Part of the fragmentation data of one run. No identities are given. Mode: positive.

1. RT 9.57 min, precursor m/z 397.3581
BEGIN PEAKS
83.077;13,
147.117;13,
159.091;12,
161.141;18,
171.095;11,
172.102;14,
173.105;9,
175.150;9,
185.108;21,
186.120;10,
187.121;100,
199.124;12,
213.140;11,
213.165;17,
217.196;11,
367.286;10,
368.861;12,
397.359;81
END PEAKS

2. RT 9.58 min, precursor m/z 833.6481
BEGIN PEAKS
88.056;2,
183.094;2,
264.185;2,
266.294;4,
275.145;3,
283.268;4,
284.298;2,
309.276;3,
310.284;1,
319.271;2,
378.380;2,
397.358;4,
514.396;3,
618.382;1,
654.373;1,
824.849;2,
827.623;2,
829.674;2,
830.599;4,
830.714;2,
831.685;2,
833.646;100
END PEAKS

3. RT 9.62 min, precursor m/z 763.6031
BEGIN PEAKS
95.083;1,
170.123;1,
191.104;1,
197.075;1,
256.157;1,
266.276;1,
283.262;4,
284.261;1,
300.290;1,
309.273;2,
311.295;2,
312.301;2,
328.179;2,
481.348;3,
509.390;1,
520.807;1,
721.373;1,
760.649;3,
761.037;1,
761.607;1,
761.680;5,
763.604;100
END PEAKS

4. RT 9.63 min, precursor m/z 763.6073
BEGIN PEAKS
117.092;1,
167.077;1,
173.148;1,
175.136;1,
189.166;1,
228.099;1,
283.265;1,
301.714;1,
310.928;1,
311.300;2,
333.196;1,
372.125;1,
445.371;1,
481.338;1,
620.390;1,
728.497;1,
744.630;1,
760.576;1,
760.679;3,
761.621;1,
761.666;2,
763.606;100
END PEAKS

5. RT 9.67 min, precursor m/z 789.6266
BEGIN PEAKS
279.188;2,
283.260;4,
295.220;1,
295.269;1,
309.281;5,
310.273;1,
311.296;3,
312.305;1,
538.522;1,
577.741;1,
597.514;1,
671.886;1,
746.445;1,
752.657;1,
772.719;2,
779.468;1,
786.100;1,
786.559;1,
786.616;2,
786.685;2,
787.657;2,
789.621;100
END PEAKS

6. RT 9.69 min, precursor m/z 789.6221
BEGIN PEAKS
216.177;1,
224.157;3,
309.272;3,
310.277;6,
311.290;3,
383.005;1,
428.143;1,
508.434;1,
663.408;1,
698.024;2,
748.495;1,
779.586;1,
785.596;2,
786.603;1,
787.072;2,
789.621;100
END PEAKS

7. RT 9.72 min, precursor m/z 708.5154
BEGIN PEAKS
116.990;5,
229.103;5,
251.049;4,
293.214;6,
327.080;34,
383.096;4,
383.146;15,
436.978;4,
439.205;30,
495.259;51,
496.212;9,
496.255;11,
551.327;29,
552.326;6,
607.402;9,
661.020;6,
662.442;5,
663.460;100,
664.458;47,
665.460;5,
669.720;6,
687.480;6
END PEAKS

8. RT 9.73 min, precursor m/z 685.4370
BEGIN PEAKS
106.071;1,
132.078;2,
219.210;2,
263.257;1,
283.269;1,
298.179;2,
302.040;1,
359.240;1,
383.139;1,
528.746;1,
541.372;1,
552.354;1,
608.369;1,
609.405;2,
613.078;1,
654.533;1,
665.435;2,
665.476;1,
682.529;1,
683.536;3,
683.615;2,
685.437;100
END PEAKS

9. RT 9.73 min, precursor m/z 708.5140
BEGIN PEAKS
155.101;7,
197.880;5,
251.051;6,
310.072;5,
327.076;27,
328.066;6,
383.143;15,
384.156;11,
384.909;6,
439.206;17,
440.212;26,
495.265;71,
496.270;30,
551.336;20,
552.331;10,
607.388;10,
608.400;9,
663.453;100,
664.456;29,
665.455;15,
705.289;6,
708.511;19
END PEAKS

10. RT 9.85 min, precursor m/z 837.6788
BEGIN PEAKS
99.079;1,
214.151;1,
255.235;5,
283.267;2,
284.266;2,
289.254;1,
311.291;2,
312.299;2,
364.186;1,
527.397;1,
720.858;1,
749.636;1,
823.880;1,
833.717;1,
834.190;1,
834.723;1,
835.707;1,
837.681;100
END PEAKS

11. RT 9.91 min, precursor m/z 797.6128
BEGIN PEAKS
165.098;1,
255.227;2,
256.233;1,
262.247;1,
268.149;1,
283.263;1,
284.268;2,
285.268;1,
453.332;1,
541.371;2,
542.382;1,
793.651;1,
794.495;1,
794.673;1,
795.487;1,
795.631;7,
797.613;100
END PEAKS

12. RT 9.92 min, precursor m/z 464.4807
BEGIN PEAKS
109.103;5,
147.122;4,
170.191;2,
171.137;4,
198.132;3,
208.209;3,
209.209;2,
249.257;3,
310.337;3,
311.337;2,
312.293;2,
348.365;6,
407.201;4,
416.026;5,
434.976;2,
446.470;10,
448.465;3,
449.780;3,
460.306;2,
462.135;2,
462.407;2,
464.483;100
END PEAKS

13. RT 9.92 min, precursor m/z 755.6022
BEGIN PEAKS
111.120;1,
159.098;2,
163.145;1,
184.077;2,
186.118;2,
190.168;2,
277.191;2,
283.189;2,
284.262;2,
300.285;2,
301.279;2,
436.304;2,
436.813;2,
437.322;2,
490.538;1,
527.381;1,
751.630;2,
752.609;3,
752.701;1,
752.838;1,
753.586;9,
755.604;100
END PEAKS

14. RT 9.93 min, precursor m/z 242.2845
BEGIN PEAKS
241.148;17,
242.284;100
END PEAKS

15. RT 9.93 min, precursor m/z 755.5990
BEGIN PEAKS
81.030;1,
115.078;1,
131.030;1,
218.186;1,
284.256;1,
311.293;1,
323.298;1,
381.262;2,
411.137;1,
444.367;1,
457.297;1,
621.413;1,
694.539;1,
697.964;1,
712.374;1,
752.541;1,
752.581;1,
752.616;1,
753.488;1,
753.595;8,
753.990;1,
755.601;100
END PEAKS

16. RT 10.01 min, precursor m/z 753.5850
BEGIN PEAKS
81.031;1,
108.083;1,
115.074;1,
117.089;2,
175.133;1,
176.139;1,
186.126;1,
215.150;1,
244.165;1,
255.234;1,
256.233;1,
273.191;1,
283.261;1,
284.266;1,
291.217;1,
469.310;1,
732.811;1,
749.635;1,
751.638;1,
753.586;100
END PEAKS

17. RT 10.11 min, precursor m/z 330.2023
BEGIN PEAKS
85.099;15,
114.953;12,
122.074;13,
124.087;31,
148.087;17,
165.114;35,
166.096;21,
166.115;22,
207.121;100,
213.942;22,
223.880;16,
231.113;12,
234.887;13,
235.888;12,
236.877;13,
242.868;13,
248.879;11,
255.013;16,
272.148;14,
284.865;11,
308.893;13,
330.204;14
END PEAKS

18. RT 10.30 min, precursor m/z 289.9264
BEGIN PEAKS
115.963;10,
133.975;22,
180.889;16,
190.875;30,
198.897;18,
201.930;8,
202.880;8,
203.903;12,
208.879;22,
212.874;12,
218.875;10,
219.869;9,
226.893;100,
227.894;16,
244.896;9,
248.899;13,
254.888;24,
263.912;10,
265.876;11,
282.884;55,
283.886;26,
284.881;28
END PEAKS

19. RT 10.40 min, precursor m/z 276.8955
BEGIN PEAKS
99.991;14,
111.868;25,
130.977;17,
177.866;15,
183.911;14,
189.866;15,
198.895;21,
199.876;18,
213.891;21,
215.905;30,
223.776;18,
229.995;36,
231.122;17,
236.939;20,
247.010;17,
252.928;15,
253.883;100,
266.872;21,
269.861;15,
271.894;16,
275.072;22,
276.898;38
END PEAKS

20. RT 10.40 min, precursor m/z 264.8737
BEGIN PEAKS
83.086;9,
115.963;9,
118.976;9,
127.860;9,
136.954;9,
180.889;11,
190.874;13,
196.882;9,
197.885;9,
198.900;19,
207.894;9,
208.884;27,
213.902;12,
214.897;14,
215.901;15,
219.876;12,
226.895;100,
235.089;9,
249.950;9,
254.896;27,
260.902;9,
263.176;9
END PEAKS

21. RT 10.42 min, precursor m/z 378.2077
BEGIN PEAKS
143.952;12,
173.870;15,
178.018;10,
179.052;15,
233.802;10,
258.866;12,
290.100;12,
291.120;11,
300.853;10,
312.870;13,
329.862;9,
332.857;10,
333.183;15,
335.169;34,
336.804;20,
339.895;10,
351.166;15,
353.175;11,
354.182;24,
354.811;11,
355.191;100,
356.201;29
END PEAKS

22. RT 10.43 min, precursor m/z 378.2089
BEGIN PEAKS
138.981;7,
144.992;8,
207.896;6,
226.893;8,
253.898;6,
257.068;6,
269.081;6,
278.020;6,
283.109;6,
327.873;7,
332.862;6,
333.170;9,
335.167;39,
336.168;13,
336.807;7,
337.182;29,
338.183;9,
353.188;14,
354.813;7,
355.193;100,
356.197;17,
375.214;6
END PEAKS

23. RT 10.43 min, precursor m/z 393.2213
BEGIN PEAKS
140.996;17,
149.022;26,
155.015;14,
208.931;12,
215.051;13,
226.895;28,
238.913;12,
255.074;14,
257.100;12,
280.888;16,
285.117;14,
325.148;22,
327.161;40,
329.177;43,
330.181;15,
347.186;100,
348.193;58,
348.876;12,
352.837;14,
363.221;12,
365.204;30,
366.175;15
END PEAKS

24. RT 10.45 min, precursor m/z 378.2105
BEGIN PEAKS
138.983;7,
165.036;9,
176.981;7,
226.896;14,
228.057;7,
257.090;8,
258.892;6,
312.866;6,
314.859;18,
318.793;7,
324.815;7,
326.818;9,
331.138;9,
333.170;9,
335.167;47,
336.167;9,
337.191;7,
351.157;10,
353.179;21,
354.180;8,
355.192;100,
356.190;15
END PEAKS

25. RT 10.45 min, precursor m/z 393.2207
BEGIN PEAKS
138.983;16,
148.989;16,
149.023;36,
165.038;19,
225.909;16,
226.892;45,
227.891;14,
266.907;14,
280.111;14,
282.876;14,
283.102;27,
307.145;13,
325.144;30,
327.161;42,
329.181;58,
330.177;25,
342.837;15,
347.190;100,
348.190;34,
365.198;50,
366.193;16,
370.216;26
END PEAKS

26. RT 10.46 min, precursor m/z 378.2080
BEGIN PEAKS
122.986;7,
126.980;9,
131.991;8,
167.950;7,
170.873;9,
190.872;8,
213.036;12,
226.890;7,
250.070;9,
258.869;7,
271.098;8,
314.133;8,
315.154;7,
327.173;8,
333.167;7,
335.164;37,
336.169;13,
337.181;13,
338.192;9,
353.191;7,
355.192;100,
356.187;20
END PEAKS

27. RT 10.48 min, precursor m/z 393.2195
BEGIN PEAKS
141.001;40,
142.999;28,
174.994;20,
255.060;18,
271.112;20,
307.140;23,
309.157;17,
310.044;19,
325.151;28,
327.160;45,
328.165;43,
328.200;18,
329.176;96,
341.829;21,
345.198;21,
347.186;100,
348.195;62,
365.205;51,
366.204;35,
369.779;19,
371.191;26,
377.319;19
END PEAKS

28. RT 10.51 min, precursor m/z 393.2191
BEGIN PEAKS
138.983;15,
146.005;9,
149.024;14,
154.984;10,
155.015;20,
159.015;11,
165.003;11,
165.036;14,
187.974;13,
189.040;16,
228.207;11,
266.910;17,
309.156;17,
323.129;13,
327.164;20,
329.180;39,
345.203;10,
347.190;100,
348.197;26,
354.044;11,
363.202;15,
365.197;13
END PEAKS

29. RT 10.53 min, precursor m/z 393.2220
BEGIN PEAKS
140.995;11,
143.985;13,
146.990;16,
149.001;13,
149.022;19,
157.015;10,
159.968;11,
183.047;13,
185.068;11,
304.728;18,
308.132;15,
320.823;11,
325.147;16,
327.160;54,
329.178;36,
330.185;13,
345.186;11,
347.191;100,
347.920;13,
348.194;25,
365.198;24,
367.825;12
END PEAKS

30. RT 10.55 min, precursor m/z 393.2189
BEGIN PEAKS
140.995;17,
149.021;18,
177.036;14,
193.065;19,
226.885;37,
228.904;13,
254.884;15,
277.811;15,
310.824;13,
312.303;13,
316.692;13,
323.133;15,
325.142;17,
327.160;48,
329.182;60,
344.856;15,
345.188;14,
347.186;100,
348.188;24,
349.188;18,
354.839;13,
365.202;25
END PEAKS

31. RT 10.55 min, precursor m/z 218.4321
BEGIN PEAKS
95.083;51,
113.963;28,
114.974;38,
123.874;35,
131.977;75,
136.933;26,
143.959;45,
148.980;38,
151.005;48,
151.985;41,
154.990;100,
161.989;48,
168.927;49,
175.996;16,
176.983;46,
203.951;41,
211.892;68
END PEAKS

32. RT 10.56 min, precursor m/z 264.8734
BEGIN PEAKS
81.067;18,
95.083;21,
99.073;19,
121.101;11,
133.067;12,
157.879;15,
188.869;11,
191.878;17,
196.989;18,
197.891;24,
198.900;18,
199.002;11,
201.178;14,
207.920;14,
209.888;11,
213.883;12,
219.034;15,
225.888;14,
226.895;100,
237.886;11,
238.902;15,
244.912;12
END PEAKS

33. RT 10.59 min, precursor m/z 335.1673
BEGIN PEAKS
79.052;20,
90.947;21,
119.990;18,
144.974;24,
156.024;27,
164.915;19,
182.904;28,
189.025;20,
226.895;51,
227.196;31,
227.830;25,
228.880;22,
230.847;19,
242.077;25,
266.823;24,
266.907;27,
268.994;25,
286.874;27,
325.143;20,
332.818;23,
333.149;50,
335.166;100
END PEAKS

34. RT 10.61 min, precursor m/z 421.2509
BEGIN PEAKS
84.962;23,
132.996;21,
134.988;22,
153.037;20,
165.973;19,
184.982;25,
255.063;28,
283.099;50,
331.820;18,
335.163;51,
336.793;31,
337.180;23,
338.187;18,
349.224;22,
350.839;22,
353.173;47,
355.192;100,
357.210;25,
365.847;20,
375.213;83,
381.210;20,
393.234;34
END PEAKS

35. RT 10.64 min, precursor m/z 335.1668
BEGIN PEAKS
118.982;26,
126.983;26,
139.985;28,
155.019;20,
213.031;23,
213.976;31,
226.891;22,
249.908;22,
266.783;26,
282.888;32,
286.881;27,
288.871;28,
289.871;32,
294.068;22,
305.110;22,
305.854;23,
310.372;51,
310.912;20,
312.880;22,
314.850;24,
333.148;100,
335.168;79
END PEAKS

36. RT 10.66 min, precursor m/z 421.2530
BEGIN PEAKS
113.964;10,
137.099;12,
144.989;10,
151.017;10,
287.139;12,
307.785;11,
320.835;14,
331.217;11,
335.166;21,
336.179;11,
339.199;16,
343.374;10,
353.175;28,
355.144;13,
355.192;70,
356.184;11,
357.197;23,
358.213;12,
375.153;13,
375.219;100,
376.219;25,
393.233;49
END PEAKS

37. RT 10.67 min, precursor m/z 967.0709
BEGIN PEAKS
165.939;12,
201.963;14,
245.931;15,
247.933;20,
294.908;11,
299.054;9,
320.922;19,
321.937;16,
332.134;10,
388.080;10,
501.126;10,
523.606;11,
533.059;12,
536.648;10,
677.988;16,
680.750;10,
686.058;12,
789.994;12,
856.018;11,
922.012;100,
923.025;17,
947.424;11
END PEAKS

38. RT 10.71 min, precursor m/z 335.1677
BEGIN PEAKS
180.997;26,
183.060;28,
197.025;26,
204.920;26,
208.992;25,
217.861;26,
228.875;24,
244.893;35,
248.868;29,
271.094;36,
281.884;41,
282.876;50,
289.886;47,
290.810;24,
290.853;25,
291.127;45,
297.114;39,
301.869;25,
305.341;24,
314.150;31,
330.875;25,
333.151;100
END PEAKS

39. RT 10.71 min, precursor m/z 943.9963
BEGIN PEAKS
171.879;9,
175.106;8,
197.893;8,
208.880;7,
226.892;12,
231.116;12,
282.881;18,
302.818;8,
326.794;8,
389.665;8,
395.983;11,
432.720;10,
643.950;10,
674.877;11,
678.498;12,
687.880;8,
701.331;9,
777.449;9,
786.418;8,
847.552;11,
859.793;11,
943.999;100
END PEAKS

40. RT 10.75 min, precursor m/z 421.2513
BEGIN PEAKS
131.007;10,
138.985;10,
139.002;10,
150.037;15,
179.051;9,
187.007;15,
225.030;14,
230.015;9,
241.023;9,
257.085;18,
311.881;9,
323.777;10,
324.182;9,
352.918;9,
353.175;18,
354.182;12,
355.192;41,
356.201;19,
357.212;39,
375.219;100,
377.812;8,
398.242;13
END PEAKS

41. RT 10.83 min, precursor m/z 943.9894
BEGIN PEAKS
83.045;9,
219.903;7,
293.216;6,
363.775;6,
363.952;7,
399.812;7,
449.688;6,
473.143;7,
531.654;4,
540.562;6,
573.653;6,
612.166;6,
625.332;6,
632.547;6,
755.472;4,
785.332;7,
848.503;8,
858.678;7,
860.511;5,
891.331;5,
893.458;10,
943.987;100
END PEAKS

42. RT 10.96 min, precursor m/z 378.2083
BEGIN PEAKS
144.991;13,
159.013;12,
169.003;10,
173.999;10,
179.003;14,
189.990;11,
192.025;10,
193.024;12,
254.889;12,
278.877;13,
315.154;11,
322.842;12,
333.174;30,
335.169;46,
337.179;11,
346.254;10,
351.166;12,
353.200;50,
354.191;12,
355.194;100,
355.830;12,
356.195;53
END PEAKS

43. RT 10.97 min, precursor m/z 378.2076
BEGIN PEAKS
134.989;12,
141.004;9,
163.043;8,
165.001;10,
165.034;15,
179.051;8,
183.014;9,
194.002;8,
207.043;12,
253.081;14,
309.137;8,
319.166;8,
332.151;12,
333.172;16,
335.166;46,
337.183;21,
339.192;12,
348.142;7,
353.188;17,
355.190;100,
356.195;18,
375.911;8
END PEAKS

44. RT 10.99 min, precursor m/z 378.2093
BEGIN PEAKS
123.997;9,
138.984;12,
154.975;9,
155.010;10,
155.982;11,
178.918;12,
189.036;10,
191.968;9,
227.036;9,
285.103;11,
330.804;12,
333.165;19,
335.164;66,
336.172;26,
337.192;15,
352.161;12,
353.191;21,
355.191;100,
356.196;48,
375.225;14,
376.245;11,
378.213;11
END PEAKS

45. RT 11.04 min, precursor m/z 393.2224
BEGIN PEAKS
113.135;9,
139.005;8,
140.995;8,
149.023;12,
167.033;20,
174.880;7,
219.036;10,
307.031;9,
311.138;11,
325.146;10,
327.180;19,
329.182;63,
335.829;7,
347.186;100,
347.414;7,
348.195;19,
350.188;7,
362.829;7,
365.195;33,
367.199;16,
370.034;8,
371.210;11
END PEAKS

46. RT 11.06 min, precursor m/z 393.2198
BEGIN PEAKS
133.969;14,
149.024;100,
156.991;16,
159.006;16,
223.914;17,
255.079;17,
257.088;15,
311.810;13,
325.143;13,
327.164;54,
329.175;37,
331.408;15,
341.204;18,
345.187;17,
347.184;89,
348.196;31,
355.226;14,
361.740;13,
365.197;47,
366.190;14,
370.205;22,
380.372;14
END PEAKS

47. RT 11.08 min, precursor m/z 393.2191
BEGIN PEAKS
123.962;9,
140.007;9,
140.993;9,
148.989;15,
149.022;12,
153.001;13,
157.971;10,
171.010;8,
176.986;8,
193.194;8,
227.204;8,
267.171;8,
274.880;12,
297.081;9,
307.126;10,
319.233;8,
325.144;11,
327.162;10,
328.164;12,
329.175;12,
347.191;100,
365.198;29
END PEAKS

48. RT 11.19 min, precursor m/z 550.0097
BEGIN PEAKS
115.965;34,
125.994;21,
130.047;21,
131.975;22,
133.967;100,
151.980;56,
184.949;20,
210.034;23,
212.913;18,
229.933;40,
245.936;17,
246.921;39,
247.931;34,
396.877;20,
433.115;23,
453.938;17,
472.967;17,
495.926;19,
506.084;25,
523.955;18,
526.002;20,
526.988;37
END PEAKS

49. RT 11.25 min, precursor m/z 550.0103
BEGIN PEAKS
92.942;13,
115.959;31,
133.970;100,
149.981;14,
151.980;65,
175.989;14,
232.928;14,
250.910;20,
337.184;12,
386.004;12,
408.830;12,
433.937;15,
436.753;12,
453.948;14,
470.992;16,
478.273;12,
506.480;12,
519.007;12,
526.992;38,
528.001;35,
529.001;12,
538.484;15
END PEAKS

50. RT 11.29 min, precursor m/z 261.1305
BEGIN PEAKS
133.953;12,
139.999;11,
155.082;12,
155.975;13,
165.069;14,
171.032;7,
178.942;7,
180.929;14,
204.943;14,
209.991;14,
218.010;10,
221.969;11,
226.896;11,
232.020;11,
232.933;7,
237.949;18,
238.994;11,
244.178;19,
252.026;14,
256.892;15,
261.131;100
END PEAKS

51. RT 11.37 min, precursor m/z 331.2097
BEGIN PEAKS
109.099;10,
149.060;9,
149.940;8,
167.974;7,
168.927;12,
200.046;13,
226.896;10,
243.155;12,
243.971;7,
250.769;8,
258.243;8,
265.907;8,
275.108;11,
289.155;7,
292.898;10,
298.928;9,
306.876;8,
308.050;7,
310.869;10,
311.051;10,
329.190;27,
331.209;100
END PEAKS

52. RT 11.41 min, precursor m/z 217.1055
BEGIN PEAKS
92.902;10,
95.085;28,
110.913;9,
133.987;11,
152.980;11,
169.956;16,
174.958;13,
184.959;10,
187.928;14,
207.943;9,
217.106;100
END PEAKS

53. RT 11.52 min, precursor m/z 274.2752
BEGIN PEAKS
137.131;5,
159.963;5,
166.951;5,
187.020;4,
187.870;5,
190.131;3,
215.053;5,
220.032;6,
229.935;7,
256.166;6,
256.263;11,
263.930;9,
274.274;100
END PEAKS

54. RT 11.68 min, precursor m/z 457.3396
BEGIN PEAKS
87.042;52,
95.084;39,
131.082;48,
131.983;63,
142.953;43,
155.009;100,
156.101;48,
158.074;37,
165.093;48,
238.157;45,
253.980;45,
267.155;39,
281.134;46,
282.283;55,
283.284;91,
299.230;69,
321.335;39,
328.133;33,
328.787;34,
419.095;46,
455.320;87,
455.431;55
END PEAKS

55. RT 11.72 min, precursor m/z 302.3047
BEGIN PEAKS
82.069;8,
86.103;7,
88.073;18,
96.085;6,
106.078;9,
111.115;7,
133.086;9,
139.139;8,
160.096;6,
188.061;6,
232.216;10,
238.135;6,
257.221;6,
260.173;8,
263.916;6,
267.194;9,
281.753;7,
282.282;27,
283.280;37,
284.298;10,
286.204;7,
302.306;100
END PEAKS

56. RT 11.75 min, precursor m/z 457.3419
BEGIN PEAKS
96.050;4,
121.099;4,
147.118;6,
155.107;6,
162.094;5,
173.028;7,
177.084;4,
246.078;4,
254.257;7,
279.219;5,
282.280;5,
289.164;7,
313.275;14,
314.949;7,
429.389;4,
431.887;5,
434.749;6,
435.246;3,
441.129;4,
455.308;4,
455.422;5,
457.343;100
END PEAKS

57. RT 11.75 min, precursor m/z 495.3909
BEGIN PEAKS
87.042;2,
98.984;100,
99.116;2,
99.990;2,
116.995;15,
147.118;3,
158.968;3,
173.013;4,
184.075;14,
196.936;3,
203.957;2,
233.173;3,
247.238;2,
267.168;4,
268.175;4,
294.895;4,
328.222;2,
346.006;2,
394.342;2,
435.362;6,
457.363;4,
463.857;2
END PEAKS

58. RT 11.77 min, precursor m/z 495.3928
BEGIN PEAKS
98.983;100,
109.099;2,
116.994;13,
146.061;2,
184.073;32,
203.186;2,
267.174;7,
435.352;3,
493.179;2
END PEAKS

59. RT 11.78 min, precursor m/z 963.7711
BEGIN PEAKS
89.058;2,
283.263;100,
284.267;16,
285.270;2,
311.295;79,
312.298;16,
313.305;3
END PEAKS

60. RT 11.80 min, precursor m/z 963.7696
BEGIN PEAKS
89.059;2,
283.263;97,
284.266;16,
285.267;3,
311.294;100,
312.297;21
END PEAKS

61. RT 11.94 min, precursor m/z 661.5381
BEGIN PEAKS
93.074;4,
98.984;6,
149.133;4,
166.103;5,
184.071;92,
186.121;5,
309.273;8,
369.362;6,
383.327;12,
440.372;6,
451.313;5,
461.362;5,
489.367;5,
498.446;4,
521.459;8,
629.586;7,
642.404;5,
658.583;13,
659.414;4,
659.461;7,
659.602;5,
661.537;100
END PEAKS

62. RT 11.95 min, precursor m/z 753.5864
BEGIN PEAKS
81.030;3,
91.959;3,
95.087;5,
98.983;3,
117.090;6,
118.088;3,
119.085;2,
147.103;3,
190.902;2,
192.140;2,
228.205;2,
233.180;4,
256.236;2,
284.272;4,
319.233;2,
320.674;3,
393.302;2,
578.528;2,
638.459;2,
750.628;3,
751.512;4,
753.585;100
END PEAKS

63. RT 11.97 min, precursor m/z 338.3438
BEGIN PEAKS
81.062;41,
83.084;49,
84.082;40,
95.089;100,
107.087;37,
117.957;37,
151.141;41,
156.138;36,
184.169;81,
198.192;50,
205.197;61,
214.877;44,
224.120;33,
254.243;39,
267.154;38,
275.270;37,
291.266;39,
306.888;47,
309.889;36,
312.134;36,
314.243;54,
322.306;36
END PEAKS

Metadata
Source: Homo sapiens
Mass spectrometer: maXis
Material: feces (swab extract)
Extract: 90% ethanol
Study: AMG 500 09202016
Tags: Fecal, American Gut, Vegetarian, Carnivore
